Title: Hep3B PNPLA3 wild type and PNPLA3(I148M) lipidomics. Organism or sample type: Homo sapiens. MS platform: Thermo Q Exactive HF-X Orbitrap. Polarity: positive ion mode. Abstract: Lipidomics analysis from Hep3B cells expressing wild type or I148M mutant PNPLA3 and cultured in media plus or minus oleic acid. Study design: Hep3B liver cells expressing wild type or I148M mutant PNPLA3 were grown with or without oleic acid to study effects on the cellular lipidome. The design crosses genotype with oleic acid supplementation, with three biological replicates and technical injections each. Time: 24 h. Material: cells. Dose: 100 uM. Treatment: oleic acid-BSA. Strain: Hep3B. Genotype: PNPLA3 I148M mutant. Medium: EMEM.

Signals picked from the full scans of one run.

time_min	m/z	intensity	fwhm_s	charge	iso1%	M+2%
20.39	1028.8621	8.0e6	12	1	76	42
20.39	667.6119	4.3e6	23	-	-	-
20.39	909.7855	3.8e6	8	-	-	-
20.39	699.6031	3.1e6	20	1	55	-
20.39	861.7710	1.8e6	6	-	-	-
20.39	482.4051	1.7e6	16	-	-	-
20.39	231.7061	1.4e6	3	-	-	-
20.40	1835.5963	7.4e6	4	1	115	68
20.40	214.3712	3.8e6	10	-	-	-
20.40	1026.8463	3.7e6	3	-	-	-
20.40	982.8437	3.3e6	9	-	-	-
20.40	1789.5275	2.8e6	7	1	49	-
20.40	834.7545	2.0e6	6	-	-	-
20.40	231.6998	1.7e6	3	-	-	-
20.42	921.7299	3.7e6	7	1	59	35
20.42	956.8267	3.5e6	6	1	87	-
20.42	947.7418	3.1e6	7	-	-	-
20.42	985.8798	2.6e6	19	-	-	-
20.42	884.7792	2.5e6	11	-	-	-
20.42	663.4534	1.9e6	8	-	-	-
20.42	963.9066	1.7e6	17	-	-	-
20.43	684.6115	2.6e6	20	-	-	-
20.43	990.8500	1.9e6	10	-	-	-
20.43	658.5953	1.3e6	12	-	-	-
20.45	1719.5367	8.2e6	10	1	113	87
20.45	1054.8787	7.7e6	5	1	79	-
20.45	944.8259	3.2e6	6	1	76	-
20.45	909.7302	2.7e6	5	-	-	-
20.45	668.6156	2.4e6	20	-	-	-
20.45	570.4571	2.0e6	20	-	-	-
20.46	1848.6033	4.8e6	5	-	-	-
20.46	1739.5111	4.4e6	3	-	-	-
20.46	222.1961	1.8e6	4	-	-	-
20.46	222.2019	1.6e6	4	-	-	-
20.48	883.7147	4.5e6	5	1	52	-
20.48	1821.5841	3.9e6	5	1	108	-
20.48	855.4213	2.7e6	5	-	-	-
20.48	870.2433	2.4e6	5	-	-	-
20.48	313.3208	2.3e6	11	-	-	-
20.48	1712.4895	2.2e6	4	1	164	-
20.48	215.6923	1.7e6	4	-	-	-
20.48	704.6292	1.2e6	14	-	-	-
20.49	863.6900	4.6e6	5	-	-	-
20.49	918.8118	4.3e6	6	1	83	-
20.49	1795.5678	3.2e6	6	1	142	-
20.49	687.6298	2.3e6	22	-	-	-
20.49	1687.4789	2.0e6	5	-	-	-
20.49	526.4306	1.8e6	14	-	-	-
20.49	215.6981	1.7e6	5	-	-	-
20.49	215.9434	1.5e6	5	-	-	-
20.49	540.4466	9.9e5	14	-	-	-
20.51	841.7252	8.3e6	5	1	75	18
20.51	1774.5784	4.7e6	9	-	-	-
20.52	605.5466	3.7e6	6	-	-	-
20.52	1769.5483	3.6e6	5	-	-	-
20.52	857.6979	3.6e6	4	-	-	-
20.52	893.8004	2.3e6	6	-	-	-
20.52	1860.6016	2.1e6	6	-	-	-
20.52	556.4418	1.3e6	6	-	-	-
20.54	551.5030	7.9e6	5	-	-	-
20.54	1630.4963	3.5e6	4	-	-	-
20.54	955.7751	3.3e6	4	1	53	-
20.54	657.5921	2.8e6	23	-	-	-
20.55	1823.5968	6.5e6	10	1	106	78
20.55	614.4830	1.5e6	16	-	-	-
20.57	1034.8705	6.1e6	5	1	68	-
20.57	1849.6123	4.2e6	5	1	124	84
20.57	1836.6038	3.8e6	6	-	-	-
20.57	1885.6138	2.0e6	5	1	111	-
20.57	615.5340	1.3e6	6	-	-	-
20.58	999.7764	7.9e6	5	1	52	-
20.58	979.7322	6.1e6	5	-	-	-
20.58	962.8254	4.7e6	5	1	34	-
20.58	1020.8901	2.8e6	4	1	54	-
20.58	244.7073	2.2e6	5	-	-	-
20.58	1019.8767	2.0e6	4	-	-	-
20.58	992.8628	2.0e6	5	-	-	-
20.58	244.7148	2.0e6	5	-	-	-
20.58	1877.6328	1.7e6	5	-	-	-
20.58	1918.6104	1.4e6	4	1	146	-
20.58	244.9652	1.4e6	5	-	-	-
20.58	979.4259	1.3e6	4	-	-	-
20.58	384.3255	1.1e6	7	-	-	-
20.60	961.4872	5.2e6	3	3	111	-
20.60	665.5969	4.1e6	22	1	57	-
20.60	729.6567	1.7e6	9	-	-	-
20.60	658.5098	1.5e6	16	-	-	-
20.61	1008.8591	6.7e6	5	1	57	-
20.61	935.8054	6.3e6	4	1	71	-
20.61	653.5497	5.8e6	5	1	64	-
20.61	973.7626	5.7e6	5	1	71	-
20.61	1861.6143	5.2e6	8	1	110	-
20.61	718.6454	2.2e6	22	-	-	-
20.61	702.6509	2.2e6	20	-	-	-
20.61	238.2035	1.9e6	4	-	-	-
20.61	238.2106	1.4e6	4	-	-	-
20.61	238.4611	1.1e6	5	-	-	-
20.61	584.4733	9.9e5	5	-	-	-
20.63	686.6266	8.4e6	24	-	-	-
20.63	931.7747	7.0e6	4	1	57	-
20.63	745.6562	4.5e6	21	1	47	-
20.63	665.6543	3.6e6	26	-	-	-
20.63	822.7534	3.5e6	4	-	-	-
20.63	947.7445	2.1e6	7	-	-	-
20.63	683.6564	1.7e6	6	-	-	-
20.64	714.6174	8.3e6	4	-	-	-
20.64	824.7684	5.9e6	4	-	-	-
20.64	966.8470	4.1e6	4	-	-	-
20.64	723.6001	2.0e6	21	-	-	-
20.66	958.8407	5.8e6	4	1	78	-
20.66	214.3753	4.4e6	24	-	-	-
20.66	944.8591	4.3e6	7	1	75	-
20.66	924.7493	3.7e6	4	-	-	-
20.67	895.9241	8.6e6	6	-	-	-
20.67	902.3270	4.7e6	6	-	-	-
20.67	225.9568	3.6e6	6	-	-	-
20.69	911.8203	8.4e6	6	-	-	-
20.69	225.6993	5.2e6	5	-	-	-
20.69	225.7062	5.0e6	6	-	-	-
20.69	225.9506	3.3e6	5	-	-	-
20.69	604.5085	2.8e6	5	-	-	-
20.70	214.3716	7.3e6	10	-	-	-
20.70	885.7893	5.1e6	5	1	83	-
20.70	1785.5844	4.8e6	8	1	117	-
20.72	302.7934	3.6e6	11	-	-	-
20.72	1767.5450	2.9e6	12	-	-	-
20.73	219.2020	3.2e6	7	-	-	-
20.73	219.4524	2.8e6	5	-	-	-
20.75	877.7230	6.2e6	5	-	-	-
20.75	870.2488	5.9e6	5	-	-	-
20.75	885.4589	4.8e6	5	-	-	-
20.75	219.1959	3.9e6	8	-	-	-
20.76	219.4470	2.9e6	5	-	-	-
20.78	858.0893	6.2e6	4	-	-	-
20.78	843.5738	5.7e6	4	1	47	-
20.78	212.6977	2.6e6	5	-	-	-
20.78	212.9433	1.8e6	4	-	-	-
20.79	1715.5122	4.0e6	5	-	-	-
20.81	606.5486	3.9e6	12	-	-	-
20.81	871.7159	2.1e6	5	-	-	-
20.81	524.4750	1.6e6	5	-	-	-
20.82	629.5495	7.3e6	6	1	42	-
20.82	1813.6166	5.7e6	7	1	137	-
20.82	992.8650	4.8e6	5	1	58	-
20.82	1030.8812	2.5e6	9	-	-	-
20.82	225.7000	1.4e6	5	-	-	-
20.84	914.8168	7.4e6	5	1	73	-
20.84	1723.5687	7.2e6	6	1	100	60
20.84	575.5025	6.7e6	8	1	34	-
20.84	1697.5536	5.0e6	5	1	144	104
20.84	601.5184	4.9e6	5	1	48	-
20.84	383.3294	1.4e6	4	-	-	-
20.85	1775.6011	8.1e6	9	1	111	77
20.85	958.8450	3.3e6	4	-	-	-
20.85	923.7455	2.6e6	4	-	-	-
20.85	897.7291	2.1e6	5	1	57	-
20.87	1839.6306	4.9e6	7	1	116	74
20.90	985.8186	7.3e6	4	1	82	-
20.90	681.5817	3.9e6	6	1	48	-
20.90	963.8371	3.2e6	4	-	-	-
20.90	1918.6844	3.0e6	4	1	49	-
20.90	1891.6639	3.0e6	4	1	154	81
20.90	1865.6471	2.7e6	6	1	140	104
20.90	627.5342	2.0e6	5	-	-	-
20.90	313.3211	2.0e6	255	-	-	-
20.90	975.7756	1.7e6	14	-	-	-
20.90	282.2787	1.3e6	17	-	-	-
20.91	862.7847	6.8e6	5	1	57	-
20.91	1815.6257	6.5e6	10	1	115	80
20.91	933.7868	6.2e6	9	1	84	-
20.91	959.8021	5.8e6	5	1	59	-
20.91	1879.6626	3.5e6	9	1	167	-
20.91	1364.2056	3.5e6	4	-	-	-
20.91	972.8574	3.4e6	6	1	74	-
20.91	937.7616	2.9e6	4	-	-	-
20.91	668.6160	2.5e6	14	-	-	-
20.91	949.7593	2.3e6	7	-	-	-
20.91	570.4572	1.7e6	17	-	-	-
20.91	632.5679	1.5e6	7	-	-	-
20.93	944.8527	8.5e6	13	-	-	-
20.93	1827.6305	7.8e6	6	1	110	96
20.93	690.6182	7.1e6	4	1	46	-
20.93	1853.6464	5.6e6	10	1	136	91
20.93	655.5657	2.1e6	11	-	-	-
20.93	911.8042	1.5e6	6	-	-	-
20.94	848.7693	7.5e6	4	1	54	-
20.94	1801.6155	6.5e6	8	1	128	89
20.94	874.7871	6.4e6	5	1	67	-
20.94	900.8050	1.8e6	8	-	-	-
20.96	914.8169	7.1e6	5	-	-	-
20.96	911.7452	5.6e6	6	1	54	34
20.96	891.9231	4.5e6	4	-	-	-
20.96	891.7169	4.4e6	4	-	-	-
20.96	891.9022	3.7e6	4	-	-	-
20.96	1768.5547	3.1e6	4	1	142	-
20.96	589.5187	2.3e6	9	1	47	-
20.96	1563.4014	2.3e6	4	1	120	75
20.96	883.0955	2.0e6	5	-	-	-
20.96	222.7063	1.6e6	5	-	-	-
20.96	556.4412	9.4e5	7	-	-	-
20.96	713.6549	8.9e5	11	-	-	-
20.97	946.8405	6.6e6	6	1	69	25
20.97	684.6109	2.0e6	21	-	-	-
20.97	898.6397	1.9e6	5	-	-	-
20.97	222.6999	1.8e6	6	-	-	-
20.97	700.6064	1.5e6	15	-	-	-
20.99	1743.5419	2.6e6	5	-	-	-
20.99	1590.4196	2.4e6	7	-	-	-
20.99	1716.5256	2.0e6	4	1	82	-
20.99	884.0860	1.4e6	4	-	-	-
20.99	701.5826	1.2e6	10	-	-	-
20.99	216.1962	1.1e6	4	-	-	-
20.99	222.9509	1.0e6	4	-	-	-
21.00	885.7305	4.5e6	6	1	73	22
21.00	716.6328	4.4e6	6	1	43	-
21.00	563.5028	4.0e6	7	1	33	-
21.00	865.9027	2.6e6	4	-	-	-
21.00	967.8779	2.1e6	12	-	-	-
21.00	496.4203	1.1e6	10	-	-	-
21.00	747.6620	1.0e6	9	-	-	-
21.00	600.4668	1.0e6	10	-	-	-
21.01	920.8241	6.4e6	4	1	58	-
21.01	1685.5517	4.6e6	4	1	127	72
21.01	985.8787	3.5e6	18	-	-	-
21.01	274.2736	2.5e6	20	-	-	-
21.01	872.2805	2.0e6	4	-	-	-
21.01	857.4161	2.0e6	4	-	-	-
21.01	725.6875	1.7e6	14	-	-	-
21.01	1051.9149	1.5e6	5	1	75	-
21.01	989.8516	1.0e6	5	-	-	-
21.01	584.4720	8.9e5	7	-	-	-
21.01	732.5489	8.2e5	5	-	-	-
21.01	1538.3866	8.0e5	4	-	-	-
21.03	1011.8334	6.1e6	5	1	84	36
21.03	723.6005	3.8e6	11	1	54	-
21.03	1027.8075	2.3e6	5	-	-	-
21.03	537.4872	1.7e6	5	-	-	-
21.03	1062.9049	1.7e6	5	1	88	-
21.03	384.3254	1.3e6	13	-	-	-
21.03	580.5381	1.1e6	6	-	-	-
21.03	680.4794	9.0e5	10	-	-	-
21.03	204.0976	7.0e5	5	-	-	-
21.05	933.7877	5.0e6	4	-	-	-
21.05	699.6025	3.4e6	55	-	-	-
21.05	859.7149	2.0e6	4	1	62	-
21.05	663.4525	2.0e6	10	-	-	-
21.05	630.6178	1.9e6	4	-	-	-
21.05	729.6580	1.9e6	16	-	-	-
21.05	419.3150	1.4e6	7	-	-	-
21.05	482.4048	1.4e6	16	-	-	-
21.05	914.8898	1.3e6	4	-	-	-
21.05	704.6297	1.2e6	5	-	-	-
21.05	352.2454	1.0e6	6	-	-	-
21.05	702.5356	9.7e5	6	-	-	-
21.05	452.3939	9.0e5	5	-	-	-
21.06	665.5976	3.8e6	20	1	63	-
21.06	1001.7925	3.6e6	4	1	78	-
21.06	1036.8880	3.6e6	5	1	79	-
21.06	726.6904	8.1e5	5	-	-	-
21.08	745.6558	6.0e6	20	-	-	-
21.08	995.8800	2.9e6	5	-	-	-
21.08	1058.9080	1.8e6	4	-	-	-
21.08	658.5089	1.5e6	12	-	-	-
21.09	874.7838	4.7e6	3	-	-	-
21.09	1893.6781	4.2e6	4	1	149	-
21.09	994.8766	2.7e6	4	-	-	-
21.09	1896.6877	2.6e6	4	-	-	-
21.09	1841.6463	1.3e6	4	-	-	-
21.10	951.7758	7.6e6	4	1	79	30
21.10	1867.6629	4.7e6	5	1	136	87
21.12	204.8471	5.9e6	4	3	40	-
21.12	913.8183	3.3e6	4	1	68	-
21.12	932.0246	2.8e6	4	-	-	-
21.12	232.9581	2.7e6	5	-	-	-
21.12	232.8355	1.6e6	4	-	-	-
21.13	204.9586	7.9e6	4	-	-	-
21.13	939.2117	7.6e6	5	-	-	-
21.13	922.5965	7.4e6	5	-	-	-
21.13	205.0701	5.5e6	4	-	-	-
21.13	923.5855	5.1e6	5	1	32	-
21.13	971.8777	4.8e6	6	1	87	-
21.13	940.2272	4.7e6	4	1	34	-
21.13	204.9647	4.2e6	4	-	-	-
21.13	931.3666	4.2e6	5	1	63	-
21.13	232.7071	4.2e6	5	-	-	-
21.13	232.7143	3.9e6	6	-	-	-
21.13	204.8532	3.3e6	4	-	-	-
21.13	205.0760	3.1e6	4	-	-	-
21.13	232.9648	2.4e6	6	-	-	-
21.15	202.0681	6.7e6	4	-	-	-
21.15	201.9566	5.4e6	4	-	-	-
21.15	202.1796	4.4e6	4	-	-	-
21.15	202.0739	3.7e6	4	-	-	-
21.15	201.9623	2.7e6	4	-	-	-
21.15	1842.6505	2.5e6	6	-	-	-
21.16	214.3748	6.0e6	11	-	-	-
21.16	1823.6113	4.4e6	4	-	-	-
21.16	887.8077	3.9e6	4	-	-	-
21.16	202.1853	2.5e6	4	-	-	-
21.18	226.2101	3.1e6	5	-	-	-
21.18	226.4544	2.7e6	5	-	-	-
21.18	226.4606	2.2e6	5	-	-	-
21.19	897.9145	5.9e6	5	-	-	-
21.19	913.8616	5.9e6	4	-	-	-
21.19	1797.5874	4.7e6	4	-	-	-
21.19	925.7634	4.6e6	4	-	-	-
21.19	961.8620	4.1e6	4	-	-	-
21.19	905.3230	3.9e6	4	-	-	-
21.19	226.2035	3.6e6	6	-	-	-
21.21	886.4820	3.6e6	4	-	-	-
21.21	871.2497	3.6e6	4	-	-	-
21.21	872.2411	2.4e6	4	-	-	-
21.21	302.7892	2.0e6	11	-	-	-
21.22	214.3713	5.2e6	10	-	-	-
21.22	1527.3978	4.9e6	4	-	-	-
21.22	1771.5738	4.4e6	5	-	-	-
21.22	219.6998	2.7e6	5	-	-	-
21.22	614.4836	1.8e6	230	-	-	-
21.24	1501.3844	6.8e6	6	1	119	-
21.24	1886.7425	4.5e6	3	-	-	-
21.24	640.6027	4.0e6	6	-	-	-
21.24	1745.5564	3.7e6	4	1	56	-
21.24	1504.3935	2.6e6	4	-	-	-
21.24	219.7061	2.5e6	5	-	-	-
21.25	1475.3671	4.7e6	3	1	79	50
21.25	899.7448	4.5e6	5	1	62	-
21.25	1006.8772	2.8e6	6	-	-	-
21.25	658.5090	1.5e6	30	-	-	-
21.27	1754.6199	2.5e6	5	-	-	-
21.27	1529.4047	1.9e6	5	-	-	-
21.27	213.1961	1.6e6	4	-	-	-
21.27	1779.6279	1.3e6	8	1	116	-
21.28	1289.1874	7.4e6	7	-	-	-
21.28	1503.3906	4.6e6	6	-	-	-
21.28	873.7297	4.5e6	4	1	59	32
21.28	1291.1931	4.3e6	8	1	35	-
21.28	980.8626	3.7e6	6	-	-	-
21.28	909.8386	3.2e6	10	-	-	-
21.30	1237.1552	5.2e6	6	1	83	31
21.30	994.8780	3.2e6	5	1	89	-
21.30	860.1240	2.7e6	4	-	-	-
21.30	845.5679	2.7e6	4	-	-	-
21.30	1912.7600	1.8e6	5	1	78	-
21.30	607.5648	1.5e6	4	-	-	-
21.30	246.1010	8.0e5	14	-	-	-
21.31	1860.7277	6.4e6	4	1	68	26
21.31	1859.7237	3.2e6	4	-	-	-
21.31	671.5738	2.5e6	4	1	64	-
21.31	1013.8497	2.3e6	4	1	55	-
21.31	1269.1301	1.1e6	4	-	-	-
21.31	1017.9346	1.1e6	4	-	-	-
21.31	201.1635	1.0e6	4	-	-	-
21.31	1005.8570	1.0e6	13	-	-	-
21.31	229.1948	9.1e5	4	-	-	-
21.31	1020.8983	7.9e5	11	-	-	-
21.31	708.6088	7.5e5	13	-	-	-
21.33	1290.1900	7.0e6	7	-	-	-
21.33	1807.6929	6.7e6	4	1	142	95
21.33	614.5866	3.6e6	4	-	-	-
21.33	1194.1125	2.1e6	4	1	113	-
21.33	1833.7029	2.0e6	4	-	-	-
21.33	243.2105	1.8e6	7	-	-	-
21.33	215.1793	1.4e6	5	-	-	-
21.33	680.4802	1.4e6	14	1	55	-
21.33	962.8218	1.4e6	10	-	-	-
21.33	247.2418	1.3e6	4	-	-	-
21.33	259.2417	1.2e6	4	-	-	-
21.33	723.5102	1.1e6	12	-	-	-
21.33	273.1844	1.1e6	5	-	-	-
21.33	233.2260	8.8e5	4	-	-	-
21.33	725.6080	8.0e5	12	-	-	-
21.33	273.2572	7.5e5	4	-	-	-
21.34	916.8319	3.8e6	6	1	75	-
21.34	968.8637	3.6e6	8	1	68	-
21.34	1341.2184	3.2e6	5	1	119	60
21.34	383.3668	2.7e6	4	1	32	-
21.34	697.5894	2.2e6	4	-	-	-
21.34	367.3356	1.3e6	12	-	-	-
21.34	730.6588	9.7e5	14	-	-	-
21.35	949.8183	5.5e6	5	1	66	21
21.35	987.8328	2.4e6	7	1	82	-
21.35	645.5810	2.0e6	6	1	65	-
21.35	1000.8940	1.5e6	11	1	74	-
21.35	1251.1712	1.4e6	4	1	92	-
21.35	383.3302	1.4e6	5	-	-	-
21.35	540.4467	1.1e6	20	-	-	-
21.35	644.4938	8.9e5	13	-	-	-
21.35	888.8378	8.5e5	4	-	-	-
21.35	679.6345	6.9e5	12	-	-	-
21.35	1329.2187	6.7e5	9	-	-	-
21.37	971.8812	7.1e6	12	-	-	-
21.37	1367.2332	1.7e6	6	1	130	68
21.37	700.6064	1.6e6	37	-	-	-
21.37	965.7928	1.6e6	5	1	53	-
21.37	1037.8526	1.1e6	4	-	-	-
21.37	955.8508	1.0e6	5	-	-	-
21.37	617.5499	1.0e6	8	-	-	-
21.37	1567.4312	7.1e5	6	1	123	-
21.37	424.3626	6.8e5	4	-	-	-
21.37	1304.2046	6.7e5	9	-	-	-
